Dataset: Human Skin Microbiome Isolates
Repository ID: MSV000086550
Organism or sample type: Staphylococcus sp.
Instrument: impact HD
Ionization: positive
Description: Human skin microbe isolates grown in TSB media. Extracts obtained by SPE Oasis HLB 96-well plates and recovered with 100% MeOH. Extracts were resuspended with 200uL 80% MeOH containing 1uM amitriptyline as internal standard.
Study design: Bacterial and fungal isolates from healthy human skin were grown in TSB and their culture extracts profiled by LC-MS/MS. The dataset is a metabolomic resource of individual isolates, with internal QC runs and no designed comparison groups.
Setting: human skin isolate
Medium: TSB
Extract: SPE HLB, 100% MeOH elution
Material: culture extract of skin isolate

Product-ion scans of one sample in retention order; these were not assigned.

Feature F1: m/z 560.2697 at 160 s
70.0264:8 110.0395:3 120.0505:15 141.0748:26 142.0778:2 148.0338:2 169.0732:39 170.0762:4 190.1007:2 217.1140:8 223.0529:2 227.0904:3 244.1126:2 245.0966:100 246.0999:14 247.0989:2 298.1422:4 316.1537:8 392.1735:10 393.1760:3 489.2304:2 560.2700:9

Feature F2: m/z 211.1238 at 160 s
70.0264:65 72.0059:10 86.0607:21 98.0261:27 110.0277:4 111.9952:5 114.0601:40 126.0495:4 127.0572:8 137.0424:4 138.1000:72 139.1030:5 153.0401:15 154.0478:100 155.0525:7 155.1285:18 166.0980:12 167.0362:9 183.1265:38 194.0955:11 195.0703:29 211.1240:73

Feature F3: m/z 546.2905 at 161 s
70.0264:15 116.0395:13 136.0477:18 143.0907:11 155.0560:8 171.0888:7 183.1266:8 195.0916:8 211.1241:5 213.1039:6 215.1195:48 216.1226:6 227.0850:5 233.1106:100 234.1137:18 261.1076:49 262.1105:9 268.1502:6 272.1455:12 279.1198:19 286.1620:7 376.1782:15

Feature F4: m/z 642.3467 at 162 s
70.0264:9 115.0555:15 118.0556:7 143.0909:6 198.1029:25 226.1002:100 227.1030:14 229.1006:6 241.0648:5 258.0930:9 355.1518:44 356.1534:10 357.1673:16 358.1594:5 375.1793:9 454.2241:5 455.2095:16 456.2133:4 472.2358:97 473.2390:28 474.2409:4 525.2643:5

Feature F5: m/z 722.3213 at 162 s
195.0915:4 203.0974:4 215.1191:3 217.0627:4 217.0999:3 226.1002:9 230.0954:3 234.0909:4 244.1123:8 267.1011:10 295.0979:6 314.1583:6 323.1603:8 328.1547:6 331.1508:20 332.1507:3 341.1716:13 392.1561:8 428.2081:100 429.2097:26 430.2104:4 722.3204:7

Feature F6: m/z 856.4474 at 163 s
155.0559:6 186.1015:8 214.0990:5 256.1135:4 284.1104:55 285.1136:7 369.2047:20 397.2010:53 398.2044:11 468.2776:7 496.2733:27 497.2329:6 497.2750:7 610.3193:13 611.3226:4 625.3200:5 642.3461:4 643.3310:100 644.3339:34 645.3360:8 709.3908:9 856.4468:22

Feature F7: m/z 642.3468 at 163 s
70.0264:21 115.0557:17 169.1093:13 183.1266:24 198.1025:29 211.1243:24 212.0838:23 215.1199:16 226.1002:100 227.0999:14 244.1126:60 245.0978:31 316.1749:27 325.1756:15 341.1713:19 355.1517:39 357.1674:16 413.2328:19 455.2095:17 472.2360:81 473.2365:25 640.3664:24

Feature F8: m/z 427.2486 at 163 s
70.0263:18 86.0607:10 127.0575:26 128.0779:57 129.0370:5 129.0805:7 139.0953:44 155.0559:31 157.1081:14 167.0935:26 169.0732:17 169.1095:8 185.1063:25 186.1053:5 195.0915:26 197.0707:5 213.1037:28 215.1197:100 216.1230:14 272.1454:13 284.1102:7 314.1591:7

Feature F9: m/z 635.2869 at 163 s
116.0399:9 147.0498:10 167.0574:9 183.1268:11 185.0699:9 195.0552:8 196.0394:39 211.1243:8 213.0672:12 217.1142:100 218.1176:14 244.1124:42 245.1116:64 246.1150:8 259.0590:23 263.1234:18 267.1010:9 277.0711:39 341.1717:56 342.1743:11 360.1825:39 521.2038:11

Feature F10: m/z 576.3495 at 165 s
70.0264:8 110.0397:38 116.0397:17 138.0379:8 178.1110:21 183.1268:70 184.1301:10 206.1091:7 211.1245:75 212.1267:12 223.1367:100 224.1398:17 229.1369:15 244.1122:13 245.1132:8 251.1340:70 252.1369:13 263.1240:5 326.1961:35 327.1989:6 461.2821:12 576.3481:15

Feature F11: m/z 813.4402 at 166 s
183.1266:28 211.1245:41 215.1197:22 217.0991:57 230.0956:16 244.1123:29 286.1256:11 294.1683:24 312.1799:100 313.1830:18 318.1543:50 359.1833:11 383.1844:14 496.2729:13 498.2539:13 510.2892:10 528.3004:95 529.3022:29 579.3125:9 597.3245:55 598.3269:21 813.4398:21

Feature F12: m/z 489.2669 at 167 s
70.0263:40 86.0606:15 116.0398:32 136.0476:98 137.0510:9 183.1268:65 211.1242:68 212.1272:9 215.1188:9 217.1144:9 229.1363:91 230.1393:10 233.1106:100 234.1136:18 235.1255:13 244.1124:13 261.1077:46 263.1233:9 279.1196:36 374.1983:12 376.1783:15 489.2658:10

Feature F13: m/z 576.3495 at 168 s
70.0263:5 110.0396:35 116.0398:15 138.0384:8 178.1110:20 183.1268:66 184.1300:9 206.1087:6 211.1244:77 212.1275:11 223.1368:100 224.1396:15 229.1368:12 251.1340:83 252.1369:15 324.2169:4 326.1962:38 327.1991:8 439.2860:5 461.2828:14 462.2852:4 576.3497:17

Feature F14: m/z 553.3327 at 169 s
70.0264:9 167.0574:7 183.1268:15 184.0858:10 195.0553:8 211.1244:16 212.0834:43 213.0862:5 229.1367:100 230.1399:14 239.1218:5 245.0965:4 267.1190:7 307.1640:4 308.1490:7 309.1341:18 325.1759:22 326.1640:9 343.1877:12 440.2451:19 441.2486:6 553.3331:25

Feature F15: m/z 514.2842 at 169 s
70.0264:10 72.0422:4 86.0610:1 110.0396:1 159.0512:14 160.0541:1 169.1097:1 183.1270:5 187.0491:12 188.0526:1 197.1075:2 215.1192:2 229.1365:100 230.1397:16 231.1422:1 241.1014:2 284.1100:1 286.1273:1 328.2116:1

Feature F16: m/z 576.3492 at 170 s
70.0264:9 110.0395:40 116.0398:15 136.0477:5 138.0385:9 178.1110:23 183.1267:70 184.1297:10 206.1082:6 211.1244:74 212.1274:12 217.1134:5 223.1368:100 224.1398:16 229.1367:32 245.0975:16 251.1339:83 252.1370:13 326.1962:34 327.1986:7 461.2826:12 576.3494:14

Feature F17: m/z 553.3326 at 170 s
70.0264:19 86.0608:11 120.0507:11 136.0477:13 169.1097:9 183.1271:24 184.0856:12 195.0553:9 197.1074:9 211.1241:24 212.0834:45 229.1367:100 230.0955:13 230.1394:19 244.1124:16 245.0969:38 309.1351:19 325.1756:23 326.1625:10 343.1878:13 440.2447:16 553.3324:20

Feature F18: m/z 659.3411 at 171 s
70.0263:5 120.0505:2 143.0906:2 169.0732:3 171.0889:4 217.1143:23 218.1175:4 245.0969:100 246.1001:13 268.1504:9 269.1532:2 273.1453:2 316.1538:3 387.2309:3 392.1737:6 393.1777:2 415.2263:3 489.2304:14 490.2339:4 560.2699:2 657.3233:3 659.3391:2

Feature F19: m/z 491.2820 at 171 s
70.0263:18 72.0425:2 120.0504:10 136.0476:50 137.0507:5 183.0902:3 183.1267:5 199.0867:12 217.1137:7 227.0843:13 228.0881:2 229.1002:9 229.1363:100 230.1395:16 235.1262:16 236.1292:3 245.1099:8 247.1123:2 263.1235:3 344.1710:11 345.1743:2 374.1614:2

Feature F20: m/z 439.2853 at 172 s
70.0263:17 71.0296:1 86.0606:9 98.0264:8 126.0254:9 155.1287:1 167.0938:2 167.1297:1 183.1265:22 184.1298:3 195.0915:4 211.1240:14 212.1272:2 213.1038:2 229.1365:100 230.1396:15 231.1420:1 308.1836:1 326.1959:68 327.1985:15 328.2018:2 439.2850:1

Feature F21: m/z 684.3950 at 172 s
70.0263:4 86.0607:10 133.0321:3 185.1426:6 197.1071:2 213.0675:9 213.1400:2 215.1197:22 216.1231:2 230.0954:85 231.0981:11 243.1170:100 244.1196:14 328.2122:2 329.1705:7 340.1761:2 342.1919:3 356.2084:44 357.2115:10 427.2851:5 455.2810:9 456.2842:3

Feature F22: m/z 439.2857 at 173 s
70.0264:18 86.0607:9 98.0265:8 126.0256:10 155.1290:1 167.0937:2 167.1300:1 183.1266:23 184.1297:3 195.0913:4 211.1241:14 212.1270:2 213.1039:1 229.1366:100 230.1396:15 231.1418:1 308.1847:1 326.1960:69 327.1989:15 328.2016:2 439.2860:1

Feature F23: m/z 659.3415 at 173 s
70.0263:8 169.0732:4 171.0894:5 183.1268:5 211.1246:5 217.1138:24 218.1170:4 229.1367:4 244.1127:5 245.0968:100 246.1003:13 268.1502:8 314.1589:4 387.2318:4 392.1734:6 427.2492:10 428.2522:16 429.2548:9 489.2305:14 490.2325:4 556.2723:4 657.3234:19

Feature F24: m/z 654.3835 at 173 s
70.0263:5 86.0605:4 126.0256:3 169.1096:3 183.1269:10 195.0912:5 200.1184:12 211.1243:13 217.1132:6 228.1159:5 229.1360:3 233.1315:3 244.1121:12 245.0979:12 308.1841:10 312.1797:3 326.1950:3 330.1913:19 331.1943:3 427.2488:100 428.2519:26 429.2552:4

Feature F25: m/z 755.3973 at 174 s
86.0607:7 167.0574:7 169.1095:5 184.0856:12 201.1031:9 212.0833:67 213.0865:8 229.1367:100 230.1397:14 244.1125:53 245.1145:7 309.1374:6 314.1959:5 316.1389:7 343.1875:9 411.2534:6 413.1966:6 423.2191:5 440.2448:77 441.2476:21 527.2435:8 755.3972:6

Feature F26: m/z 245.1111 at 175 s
70.0264:14 91.0192:2 93.0359:1 98.0263:17 103.0214:8 105.0370:2 111.9950:3 120.0506:76 121.0536:4 125.0414:3 126.0490:3 131.0203:3 137.0430:4 148.0493:2 153.0400:13 154.0479:100 155.0506:5 170.0738:1 172.0885:17 173.0916:2 217.1142:6 245.1115:8

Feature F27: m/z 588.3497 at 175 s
70.0263:12 95.0263:7 110.0395:12 116.0399:14 122.0412:21 183.1269:84 184.1298:11 211.1245:64 212.1275:9 229.1366:21 235.1379:42 236.1404:7 263.1349:100 264.1377:18 266.0986:19 326.1959:25 351.1932:28 360.1941:10 445.2870:10 473.2831:23 474.2858:8 588.3501:11

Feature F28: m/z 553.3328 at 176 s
70.0265:5 86.0608:3 98.0264:1 126.0257:4 141.0748:2 155.0923:4 167.0936:2 183.0903:4 195.0917:4 200.1186:26 201.1216:3 213.1035:1 228.1161:7 229.1366:83 230.1399:12 231.1420:1 266.1351:1 325.1759:3 326.1963:100 327.1994:22 328.2016:3

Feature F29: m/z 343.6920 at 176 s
70.0264:50 112.0553:27 120.0505:10 127.0574:13 140.0546:8 142.0700:11 154.0715:9 155.0559:20 157.0830:18 169.0844:51 183.1266:6 186.1126:22 197.0823:40 214.1105:100 215.1131:11 217.1147:16 229.1363:53 230.1389:6 274.1405:6 294.1425:6 310.1870:6 311.1706:20

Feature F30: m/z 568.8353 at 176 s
70.0264:7 86.0609:2 129.0732:6 133.0324:6 183.1270:2 197.1073:2 198.1031:3 213.0676:14 226.1004:20 227.1029:3 230.0954:100 231.0982:13 243.1203:3 329.1715:3 339.1926:13 340.1947:3 356.2119:2 440.2445:3 468.2413:23 469.2444:7 553.3325:3 567.3138:2

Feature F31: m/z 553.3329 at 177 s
70.0264:6 86.0607:4 98.0263:1 126.0254:4 141.0749:3 155.0924:5 167.0934:2 183.0902:4 183.1269:1 195.0916:4 200.1185:29 201.1217:4 213.1037:1 228.1158:7 229.1365:91 230.1397:13 231.1422:1 266.1345:1 325.1757:3 326.1960:100 327.1992:23 328.2015:2

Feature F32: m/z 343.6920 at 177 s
70.0263:55 112.0555:29 120.0506:10 127.0574:13 140.0542:6 142.0702:11 154.0718:9 155.0559:20 157.0828:18 169.0843:53 183.1267:7 186.1127:25 197.0819:36 214.1103:100 215.1125:10 217.1142:15 229.1364:53 230.1392:6 274.1403:5 294.1431:6 310.1863:7 311.1704:19

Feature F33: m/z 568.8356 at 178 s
70.0266:9 86.0605:4 129.0732:8 133.0323:6 136.0480:4 183.1270:5 186.1014:4 197.1077:4 211.1241:4 213.0677:14 217.1144:4 226.1004:22 227.0872:3 229.1365:6 230.0954:100 231.0981:12 243.1197:4 244.1136:5 339.1928:13 340.1852:4 468.2408:18 469.2345:7

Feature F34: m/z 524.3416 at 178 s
70.0263:29 116.0397:42 120.0505:44 136.0477:68 169.1095:100 170.1127:12 185.1428:25 197.1075:66 198.1105:10 213.1402:23 215.1196:11 217.1144:81 218.1175:10 233.1107:63 234.1137:9 245.1114:47 261.1077:62 263.1234:38 310.2001:17 312.1795:14 360.1821:15 408.1847:17

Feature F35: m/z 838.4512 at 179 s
155.0559:8 183.1268:12 217.1145:7 230.0956:31 245.1118:12 252.1184:12 337.2133:59 338.2162:11 365.2097:66 366.2124:14 399.1960:6 440.2451:6 512.2843:5 577.2977:9 581.3440:9 594.3245:100 595.3269:33 596.3293:6 609.3395:27 610.3424:10 741.3964:7 838.4505:84

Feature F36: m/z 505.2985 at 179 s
70.0263:10 86.0607:5 136.0477:34 137.0511:4 183.1266:5 229.1364:100 230.1397:15 231.1420:1 249.1431:14 250.1466:3 277.1403:1

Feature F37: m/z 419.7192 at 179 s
70.0264:34 120.0503:6 127.0574:7 133.0324:12 155.0558:62 156.0589:6 183.1266:49 184.1300:7 213.0675:29 217.1144:39 218.1175:6 230.0953:100 231.0984:12 240.1536:16 245.1116:27 252.1180:28 337.2130:53 338.2157:12 365.2092:23 371.1991:5 399.1955:23 400.1987:6

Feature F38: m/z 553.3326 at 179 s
70.0263:7 86.0606:3 126.0254:5 141.0746:3 155.0922:4 167.0938:2 183.0899:4 183.1269:2 195.0913:5 200.1185:23 201.1037:4 201.1170:3 213.1038:2 228.1161:6 229.1365:86 230.1397:12 263.1237:18 325.1754:3 326.1962:100 327.1991:22 328.2015:3 360.1822:19

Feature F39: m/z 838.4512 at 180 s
155.0557:11 183.1268:15 217.1142:10 230.0956:35 245.1116:15 252.1182:15 337.2131:68 338.2161:12 365.2095:71 366.2121:16 399.1945:6 428.2078:15 440.2445:7 577.2976:10 581.3439:9 594.3242:100 595.3256:34 596.3268:7 609.3391:26 610.3423:10 741.3955:7 838.4498:70

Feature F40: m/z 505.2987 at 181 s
70.0264:17 86.0608:9 110.0393:7 116.0394:3 120.0503:4 136.0476:38 137.0510:4 156.1131:3 166.0368:4 167.0569:2 183.1262:10 201.1024:5 211.1239:4 212.0833:5 217.1147:5 227.0841:2 229.1363:100 230.1394:15 235.1014:3 245.1115:2 249.1429:13 250.1454:3

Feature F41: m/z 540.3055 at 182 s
70.0264:11 86.0607:10 141.0748:7 155.0922:13 183.0903:11 183.1270:9 195.0913:6 200.1184:67 201.1210:8 211.1242:8 215.1196:100 216.1228:14 228.1160:11 308.1844:15 312.1797:6 316.1745:7 340.1519:6 391.2268:8 409.2377:13 427.2495:10 453.2409:5 537.3013:12

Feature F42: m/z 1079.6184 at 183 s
215.1197:6 228.1162:5 308.1846:15 340.1516:5 409.2380:11 427.2492:58 428.2524:13 453.2411:7 537.3016:9 620.3414:7 636.3672:7 638.3521:29 639.3544:10 653.3632:12 764.4340:8 852.4877:100 853.4905:44 854.4922:12 865.4829:26 866.4791:16 867.4796:6 1079.6173:81

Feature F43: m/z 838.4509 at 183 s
155.0556:7 183.1267:9 217.1142:6 230.0953:23 245.1113:9 252.1182:9 337.2129:45 338.2163:8 365.2094:47 366.2124:10 440.2444:5 512.2834:4 577.2973:8 581.3433:8 594.3241:68 595.3262:22 596.3284:5 609.3395:18 610.3435:6 741.3952:5 821.4247:5 838.4500:100

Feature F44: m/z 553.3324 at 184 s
70.0264:12 86.0607:3 98.0263:2 126.0254:8 155.0920:4 167.0934:4 171.1255:6 183.0901:4 183.1268:3 195.0913:9 199.1234:3 200.1184:21 201.1040:4 213.1039:2 228.1159:5 229.1365:91 230.1397:13 263.1237:80 326.1960:100 327.1992:21 328.2023:2 360.1824:68

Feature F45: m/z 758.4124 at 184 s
70.0263:4 171.0890:3 199.0869:10 217.1144:19 227.0845:29 228.0874:3 229.0999:7 245.1112:14 247.1127:5 268.1507:10 326.1602:4 344.1718:100 345.1747:20 346.1768:3 387.2314:5 415.2275:4 471.2198:4 491.2470:8 588.3024:35 589.3052:14 659.3418:3 758.4125:9

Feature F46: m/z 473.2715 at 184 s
70.0264:18 71.0297:1 120.0506:9 183.1268:6 217.1145:36 218.1178:7 229.1366:100 230.1399:16 231.1425:1 245.1117:9 246.1147:2 376.2151:4 377.2177:1

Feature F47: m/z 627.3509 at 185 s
70.0264:7 127.0575:6 155.0560:25 183.1269:4 217.1145:27 218.1178:7 229.1367:94 230.1399:13 245.1116:20 246.1147:5 252.1183:5 270.1307:5 286.1626:43 287.1659:7 337.2131:6 360.1821:4 365.2097:4 383.2210:100 384.2242:26 399.1958:5 530.2953:9 627.3505:15

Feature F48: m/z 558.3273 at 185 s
70.0265:9 98.0265:2 126.0257:5 166.0621:2 167.0936:2 171.1254:8 183.1266:2 195.0919:5 199.1233:5 206.0974:8 210.1035:2 213.1038:2 229.1364:7 230.1402:2 263.1239:100 264.1273:19 265.1296:2 326.1965:2 327.1993:2 360.1826:90 361.1858:24 362.1883:3

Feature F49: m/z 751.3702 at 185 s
70.0264:15 136.0477:16 166.0620:22 169.1100:24 197.1076:26 199.0868:15 217.1146:27 227.0845:38 229.1007:13 229.1363:28 233.1110:27 245.1102:17 261.1080:42 263.1237:68 326.1601:54 343.1870:23 344.1718:100 360.1827:26 489.2309:74 490.2353:21 588.3030:29 751.3696:50

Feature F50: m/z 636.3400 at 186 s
70.0264:9 86.0609:3 116.0398:12 120.0507:16 136.0476:10 183.1271:7 196.0509:5 211.1246:8 229.1363:5 233.1109:100 233.1474:15 234.1140:16 234.1502:3 244.1122:3 261.1080:65 261.1445:12 262.1109:13 279.1202:19 309.1431:3 358.2035:6 376.1783:26 377.1814:8

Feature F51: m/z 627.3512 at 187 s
70.0263:11 120.0505:7 127.0571:8 136.0478:6 155.0561:28 183.1264:8 217.1143:37 218.1179:14 229.1368:100 230.1398:13 245.1114:28 246.1149:11 263.1241:10 286.1626:39 287.1654:7 337.2126:8 360.1825:10 383.2208:83 384.2240:22 527.7975:7 530.2953:10 627.3505:12

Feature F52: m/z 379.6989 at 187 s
70.0264:38 72.0425:23 102.0220:10 118.0557:20 120.0504:19 141.0746:11 143.0909:28 169.0732:16 169.1093:16 171.0889:24 183.0905:16 185.1423:10 197.1074:10 199.0870:37 217.1145:100 218.1171:18 227.0842:47 229.0997:23 244.1124:17 245.1117:56 268.1504:29 344.1724:23

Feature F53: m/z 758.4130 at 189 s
70.0264:4 171.0888:3 199.0870:10 217.1146:19 227.0845:29 228.0877:3 229.1003:7 229.1369:8 244.1124:4 245.1112:14 247.1123:5 268.1507:10 326.1602:4 344.1718:100 345.1748:19 387.2310:4 415.2275:4 471.2197:4 491.2469:7 588.3024:29 589.3054:12 758.4137:8

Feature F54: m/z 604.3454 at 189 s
110.0396:15 116.0398:14 138.0384:10 164.0209:11 166.0367:100 167.0399:9 183.1268:61 184.1302:7 211.1245:59 212.1276:8 229.1363:15 249.1185:15 251.1340:23 261.1192:20 277.1149:14 279.1311:67 280.1341:12 326.1964:25 346.1779:8 376.1896:24 489.2785:16 604.3446:8

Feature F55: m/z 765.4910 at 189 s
70.0263:7 147.0502:8 155.0558:19 169.1098:16 183.1271:10 211.1244:11 213.1404:13 215.1198:8 229.1367:88 230.0959:9 230.1397:12 244.1125:100 245.1137:17 302.1378:7 310.1998:9 337.2138:11 365.2104:9 423.2902:7 427.2498:19 440.2451:21 530.2950:19 594.3244:10

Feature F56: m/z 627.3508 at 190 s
70.0264:7 127.0574:6 155.0559:25 183.1267:6 217.1144:21 218.1180:4 229.1368:99 230.1399:14 245.1119:17 252.1182:6 270.1308:6 286.1627:43 287.1657:7 337.2134:8 360.1816:4 365.2093:4 383.2210:100 384.2240:25 399.1953:4 530.2954:9 531.2992:4 627.3507:29

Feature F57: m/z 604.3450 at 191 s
110.0396:17 116.0396:15 138.0383:10 164.0212:11 166.0367:100 167.0397:9 183.1268:63 184.1301:8 211.1244:64 212.1278:8 229.1370:26 249.1186:17 251.1342:24 261.1187:21 277.1155:15 279.1313:66 280.1343:12 326.1964:28 346.1777:10 376.1895:25 489.2784:16 604.3444:8

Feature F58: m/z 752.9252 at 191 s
215.1197:100 216.1227:13 226.1005:20 229.1367:20 230.0957:11 316.1747:13 326.1962:9 340.1516:28 344.1728:31 425.2446:11 453.2408:31 454.2415:10 537.3015:9 540.2766:9 588.3032:16 625.3676:9 635.3517:15 636.3414:16 638.3517:25 639.3549:10 653.3629:40 654.3642:17

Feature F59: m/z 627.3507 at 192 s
70.0262:9 127.0577:7 155.0559:28 183.1270:11 217.1142:24 229.1365:100 230.1395:17 245.1119:18 252.1181:6 263.1241:7 285.1206:10 286.1621:40 287.1661:7 326.1953:9 327.1992:6 337.2134:8 360.1825:10 365.2093:6 383.2205:84 384.2239:23 530.2954:7 627.3500:23

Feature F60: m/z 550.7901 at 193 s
70.0264:10 133.0325:6 136.0476:20 155.0559:14 183.1268:16 213.0675:14 217.1144:14 230.0954:100 231.0983:13 235.1265:18 236.1302:3 240.1533:5 245.1116:11 252.1182:12 263.1237:10 337.2129:38 338.2160:9 360.1827:4 365.2093:26 366.2122:6 399.1956:8 484.2886:3

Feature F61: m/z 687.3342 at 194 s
70.0264:6 167.0574:6 183.1266:5 184.0857:3 185.0702:3 189.0651:4 211.1246:3 212.0831:17 217.0629:18 229.1364:100 230.1396:14 288.1050:9 309.1333:6 343.1877:4 440.2447:21 441.2473:6 516.2080:4 534.2181:14 535.2215:4 535.2560:3 647.3047:6 685.3680:24

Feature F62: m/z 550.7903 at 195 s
70.0264:12 133.0325:6 136.0476:21 155.0560:15 183.1269:17 211.1242:3 213.0673:15 217.1144:14 230.0954:100 231.0983:12 235.1262:18 236.1291:3 240.1533:5 245.1116:12 252.1177:12 263.1237:10 337.2127:38 338.2156:9 360.1823:4 365.2091:25 366.2119:6 399.1953:8

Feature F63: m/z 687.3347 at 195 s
70.0263:7 110.0396:8 183.1261:10 211.1244:10 212.0831:15 217.0623:16 217.1139:6 229.1364:100 230.0950:7 230.1394:14 244.1128:10 245.1087:7 254.0759:7 282.0726:17 288.1053:7 326.1956:6 440.2444:16 534.2175:12 572.2825:6 587.8153:18 588.3162:13 685.3681:93
